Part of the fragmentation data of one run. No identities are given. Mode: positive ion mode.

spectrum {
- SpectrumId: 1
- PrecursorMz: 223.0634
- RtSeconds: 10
58.0656 | 130
119.0495 | 140
126.8940 | 77
147.9816 | 175
149.0233 | 999
149.9602 | 108
165.0544 | 341
177.0544 | 487
194.1626 | 98
223.0642 | 841
}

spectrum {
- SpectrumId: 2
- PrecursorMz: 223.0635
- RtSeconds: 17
58.0655 | 140
85.1099 | 76
119.0494 | 94
147.9815 | 156
149.0233 | 999
149.9601 | 79
165.0550 | 150
177.0548 | 267
178.1229 | 84
194.1608 | 75
223.0635 | 627
}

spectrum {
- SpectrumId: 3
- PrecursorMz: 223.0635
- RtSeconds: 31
54.9999 | 58
58.0658 | 72
107.9504 | 60
111.8493 | 57
147.9815 | 134
149.0234 | 999
149.9603 | 80
165.0541 | 159
177.0539 | 308
185.8405 | 55
194.1621 | 70
207.8195 | 66
212.9506 | 55
223.0629 | 513
}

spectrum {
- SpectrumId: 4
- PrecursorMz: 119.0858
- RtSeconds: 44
68.9826 | 92
72.9376 | 18
77.0088 | 20
86.9931 | 261
87.9936 | 18
90.9480 | 31
91.0244 | 42
91.0546 | 97
95.0193 | 11
101.0085 | 18
105.0035 | 999
106.0042 | 69
108.9583 | 10
109.0348 | 32
119.0856 | 29
}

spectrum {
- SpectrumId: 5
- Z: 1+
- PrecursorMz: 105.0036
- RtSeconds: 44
59.9333 | 21
68.9826 | 40
86.9931 | 184
105.0036 | 999
}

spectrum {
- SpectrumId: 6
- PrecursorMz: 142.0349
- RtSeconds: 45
56.9429 | 26
58.9986 | 11
68.9827 | 79
72.9376 | 46
82.0142 | 87
84.9601 | 117
86.9931 | 197
87.9936 | 12
90.9480 | 25
100.0246 | 512
101.0252 | 26
102.9704 | 19
105.0035 | 449
106.0041 | 27
110.0088 | 94
110.0716 | 18
113.9639 | 109
118.0350 | 266
119.0191 | 129
119.0356 | 16
123.0139 | 117
128.0193 | 999
129.0204 | 63
131.9742 | 52
137.0294 | 41
142.0352 | 13
}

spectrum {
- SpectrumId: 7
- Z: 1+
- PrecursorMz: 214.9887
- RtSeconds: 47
68.9833 | 12
70.0657 | 34
84.0812 | 130
84.9602 | 28
105.0036 | 51
108.9635 | 31
123.0142 | 16
129.1025 | 30
134.9990 | 68
145.0346 | 27
147.0138 | 46
153.0095 | 51
154.9672 | 24
162.9938 | 115
163.9946 | 18
165.0246 | 62
172.9781 | 58
175.0453 | 77
176.9374 | 17
182.9619 | 94
183.9642 | 19
190.9887 | 999
191.9897 | 160
193.0561 | 36
194.9458 | 18
200.9730 | 484
201.0971 | 17
201.9742 | 84
204.9333 | 22
205.0043 | 12
209.0001 | 12
}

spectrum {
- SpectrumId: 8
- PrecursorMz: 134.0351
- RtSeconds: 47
58.9984 | 13
68.9827 | 236
69.9834 | 53
70.9802 | 26
73.0139 | 11
77.0088 | 15
84.9601 | 46
86.9931 | 529
87.9937 | 114
88.9906 | 56
91.0243 | 56
101.0086 | 41
105.0035 | 999
106.0042 | 234
107.0011 | 117
109.0348 | 26
119.0191 | 456
120.0199 | 110
121.0165 | 41
123.0139 | 226
124.0147 | 53
125.0113 | 23
128.0194 | 15
}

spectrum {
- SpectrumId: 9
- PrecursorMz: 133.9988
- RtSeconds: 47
58.9986 | 15
68.9827 | 300
69.9834 | 69
70.9801 | 37
77.0089 | 15
84.9601 | 43
86.9931 | 573
87.9938 | 131
88.9907 | 59
91.0244 | 59
101.0086 | 43
105.0036 | 999
106.0043 | 225
107.0012 | 114
109.0349 | 21
119.0191 | 467
120.0200 | 109
121.0167 | 50
123.0140 | 192
124.0147 | 47
125.0115 | 20
128.0193 | 15
133.9991 | 26
}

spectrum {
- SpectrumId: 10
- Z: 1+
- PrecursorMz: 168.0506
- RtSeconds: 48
67.0993 | 16
84.0811 | 67
84.9599 | 17
86.9933 | 26
100.0247 | 22
105.0034 | 73
107.0010 | 26
117.0397 | 247
118.0407 | 14
121.0162 | 26
123.0139 | 25
127.0240 | 43
128.0191 | 101
129.1020 | 11
134.9957 | 16
135.0501 | 221
136.0515 | 14
139.0268 | 11
145.0345 | 999
146.0369 | 81
153.0056 | 23
159.0499 | 22
163.0450 | 407
164.0465 | 35
168.0503 | 14
}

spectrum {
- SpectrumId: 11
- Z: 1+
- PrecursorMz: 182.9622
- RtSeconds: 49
84.0811 | 55
84.9601 | 61
102.9705 | 14
105.0037 | 42
105.0337 | 40
108.9636 | 19
113.9636 | 24
116.9882 | 41
120.9811 | 10
123.0139 | 19
126.9733 | 14
131.9744 | 21
134.9989 | 516
135.9998 | 71
144.9832 | 73
153.0095 | 473
154.0101 | 67
154.9672 | 54
159.0498 | 11
159.9694 | 14
162.9937 | 999
163.9944 | 143
172.9780 | 220
173.9790 | 37
177.0094 | 14
181.0042 | 30
182.9634 | 38
}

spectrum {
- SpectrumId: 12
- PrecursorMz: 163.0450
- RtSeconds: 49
55.9349 | 18
70.0656 | 18
71.9296 | 15
84.0812 | 22
84.9601 | 999
86.9932 | 15
88.9908 | 16
90.9479 | 17
102.9705 | 239
103.0241 | 14
105.0037 | 37
105.9350 | 44
106.0048 | 12
107.0011 | 62
117.0398 | 71
120.9810 | 71
121.0165 | 40
121.0343 | 17
123.9454 | 62
125.0117 | 27
125.9611 | 13
127.0241 | 19
130.0169 | 16
131.0190 | 20
134.9962 | 16
135.0504 | 56
139.0271 | 40
145.0346 | 457
146.0355 | 35
148.0359 | 13
149.0108 | 45
149.0289 | 58
149.9614 | 14
153.0069 | 21
163.0453 | 172
}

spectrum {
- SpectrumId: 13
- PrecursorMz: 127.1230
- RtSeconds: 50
58.9985 | 25
59.0495 | 20
68.9827 | 441
69.9832 | 21
82.0142 | 255
84.0811 | 121
84.9598 | 29
86.9930 | 697
87.9940 | 31
99.0293 | 51
100.0246 | 795
105.0035 | 999
106.0042 | 28
110.0088 | 119
117.0397 | 977
118.0346 | 271
118.0413 | 37
123.0139 | 170
}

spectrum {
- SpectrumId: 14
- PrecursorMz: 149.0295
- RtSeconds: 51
56.9654 | 17
69.9833 | 25
70.9802 | 69
84.0811 | 16
84.9601 | 999
85.0843 | 24
86.9929 | 30
87.9937 | 89
88.9906 | 213
93.0219 | 19
102.9705 | 208
103.0063 | 14
103.0242 | 24
105.0035 | 82
106.0042 | 265
107.0010 | 650
119.0189 | 17
120.0198 | 100
120.9809 | 80
121.0165 | 244
121.0346 | 42
123.0138 | 23
124.0147 | 80
125.0114 | 196
130.0170 | 28
131.0189 | 50
131.0898 | 14
133.9990 | 49
134.9955 | 139
138.0304 | 35
139.0268 | 112
149.0302 | 71
}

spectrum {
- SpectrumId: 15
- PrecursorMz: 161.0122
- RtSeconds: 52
68.9827 | 66
84.0811 | 99
84.9601 | 599
86.9931 | 202
87.9939 | 46
88.9908 | 69
100.0247 | 38
101.0085 | 35
101.0260 | 31
102.9703 | 118
105.0035 | 518
106.0043 | 79
107.0013 | 79
117.0399 | 45
118.0407 | 151
119.0191 | 351
119.0372 | 371
123.0138 | 147
128.0190 | 216
129.0209 | 129
132.9982 | 117
133.0348 | 61
133.0525 | 28
135.0503 | 39
136.0514 | 194
137.0299 | 206
137.0474 | 348
144.1020 | 36
145.0345 | 41
146.0362 | 478
147.0142 | 348
147.0316 | 999
151.0086 | 124
151.0454 | 27
151.0640 | 27
161.0138 | 30
}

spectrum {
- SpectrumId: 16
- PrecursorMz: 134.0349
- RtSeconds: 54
58.9983 | 11
68.9827 | 209
69.9834 | 42
70.9802 | 21
73.0138 | 10
77.0088 | 17
84.9601 | 53
86.9931 | 469
87.9937 | 109
88.9906 | 55
91.0244 | 50
101.0086 | 37
105.0035 | 999
106.0042 | 225
107.0011 | 117
109.0349 | 25
119.0191 | 449
120.0199 | 100
121.0165 | 50
123.0139 | 240
124.0148 | 59
125.0112 | 28
128.0192 | 19
}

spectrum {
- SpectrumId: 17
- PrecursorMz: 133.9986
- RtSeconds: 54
58.9984 | 14
68.9827 | 280
69.9834 | 62
70.9801 | 40
73.0141 | 12
77.0088 | 13
84.9601 | 66
86.9931 | 611
87.9937 | 124
88.9907 | 66
91.0243 | 49
101.0085 | 48
102.9704 | 12
105.0035 | 999
106.0042 | 257
107.0012 | 129
109.0348 | 28
119.0190 | 458
120.0199 | 126
121.0165 | 58
123.0139 | 209
124.0148 | 50
125.0110 | 27
128.0195 | 14
133.9991 | 21
}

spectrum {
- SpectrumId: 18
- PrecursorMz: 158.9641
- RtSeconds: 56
68.9828 | 23
84.0812 | 13
84.9602 | 16
86.9931 | 56
87.9939 | 10
88.9906 | 23
90.9770 | 999
99.0296 | 19
105.0036 | 102
106.0043 | 46
107.0009 | 74
117.0398 | 315
118.0410 | 18
119.0190 | 17
123.0137 | 26
125.0114 | 25
127.0242 | 38
128.0196 | 28
130.0165 | 18
131.0195 | 11
131.0550 | 20
135.0502 | 315
136.0510 | 14
145.0346 | 862
146.0365 | 36
149.0113 | 15
149.0664 | 30
}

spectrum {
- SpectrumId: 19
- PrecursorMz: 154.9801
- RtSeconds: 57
83.0605 | 10
86.9931 | 21
93.0451 | 11
95.0606 | 26
95.0859 | 11
100.0246 | 77
105.0034 | 79
110.0089 | 17
110.0715 | 999
118.0349 | 52
123.0137 | 34
128.0193 | 267
138.0662 | 19
146.0298 | 93
}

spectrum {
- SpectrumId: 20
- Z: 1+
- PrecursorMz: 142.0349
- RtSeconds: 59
56.9428 | 11
68.9826 | 55
72.9374 | 38
77.0088 | 10
82.0141 | 55
84.9601 | 96
86.9930 | 155
87.9939 | 11
90.9480 | 23
91.0242 | 12
100.0246 | 488
101.0253 | 27
102.9703 | 21
105.0035 | 467
106.0042 | 29
110.0088 | 71
113.9639 | 54
118.0350 | 289
119.0190 | 129
120.9807 | 13
123.0139 | 149
128.0192 | 999
129.0203 | 58
131.9744 | 38
137.0292 | 42
142.0347 | 14
}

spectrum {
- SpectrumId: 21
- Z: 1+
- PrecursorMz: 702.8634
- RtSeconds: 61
90.9769 | 153
158.9640 | 221
226.9513 | 999
227.9548 | 18
294.9388 | 63
362.9259 | 252
363.9301 | 10
430.9134 | 89
}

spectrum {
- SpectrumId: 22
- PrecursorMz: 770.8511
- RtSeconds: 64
90.9770 | 124
158.9641 | 199
226.9514 | 999
227.9552 | 14
242.9253 | 10
294.9392 | 52
362.9262 | 267
430.9138 | 173
498.8999 | 14
}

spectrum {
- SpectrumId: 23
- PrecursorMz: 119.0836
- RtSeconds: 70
58.0657 | 852
59.0735 | 999
60.0768 | 85
67.9539 | 104
78.1131 | 47
}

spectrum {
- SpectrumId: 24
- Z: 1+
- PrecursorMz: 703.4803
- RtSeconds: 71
118.0862 | 250
235.1649 | 999
236.1684 | 44
352.2438 | 173
353.2472 | 13
}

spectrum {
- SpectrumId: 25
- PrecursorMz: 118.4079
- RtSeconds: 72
58.0658 | 931
59.0736 | 999
65.3362 | 454
}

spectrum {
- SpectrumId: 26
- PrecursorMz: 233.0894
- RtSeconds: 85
85.0287 | 11
122.0601 | 29
126.0315 | 15
138.0549 | 10
139.0392 | 11
140.0706 | 63
152.0705 | 64
156.0654 | 23
164.0704 | 36
168.0654 | 97
170.0813 | 12
180.0653 | 34
182.0811 | 59
184.0600 | 16
186.0760 | 947
187.0839 | 22
188.0918 | 24
200.0916 | 999
201.0950 | 36
216.0866 | 35
217.0944 | 46
}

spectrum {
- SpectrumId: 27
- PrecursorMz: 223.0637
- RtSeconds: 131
69.0966 | 73
76.0161 | 71
110.1161 | 96
126.0370 | 92
127.0389 | 180
149.0233 | 999
165.0545 | 185
176.1541 | 70
177.0546 | 481
194.1630 | 131
210.1195 | 70
223.0633 | 750
}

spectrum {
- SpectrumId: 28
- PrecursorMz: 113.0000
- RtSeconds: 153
59.0342 | 57
70.9658 | 54
95.0861 | 85
113.0000 | 999
}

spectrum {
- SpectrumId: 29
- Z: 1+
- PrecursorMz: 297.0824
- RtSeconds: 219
61.8979 | 81
64.8976 | 301
64.9014 | 999
86.0965 | 81
89.0141 | 89
90.0175 | 77
127.1303 | 74
145.8695 | 70
281.0518 | 180
283.0305 | 91
}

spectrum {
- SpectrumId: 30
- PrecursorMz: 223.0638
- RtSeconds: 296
58.0657 | 157
66.8812 | 75
119.0494 | 93
147.9817 | 145
149.0234 | 999
165.0548 | 226
166.0938 | 95
177.0544 | 356
178.1221 | 78
207.0332 | 113
223.0635 | 695
}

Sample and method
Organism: Pavona decussata
Instrument: ThermoTM Q-ExactiveTM mass spectrometer
Preparation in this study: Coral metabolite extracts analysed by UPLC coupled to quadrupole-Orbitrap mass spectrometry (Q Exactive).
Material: coral
Study: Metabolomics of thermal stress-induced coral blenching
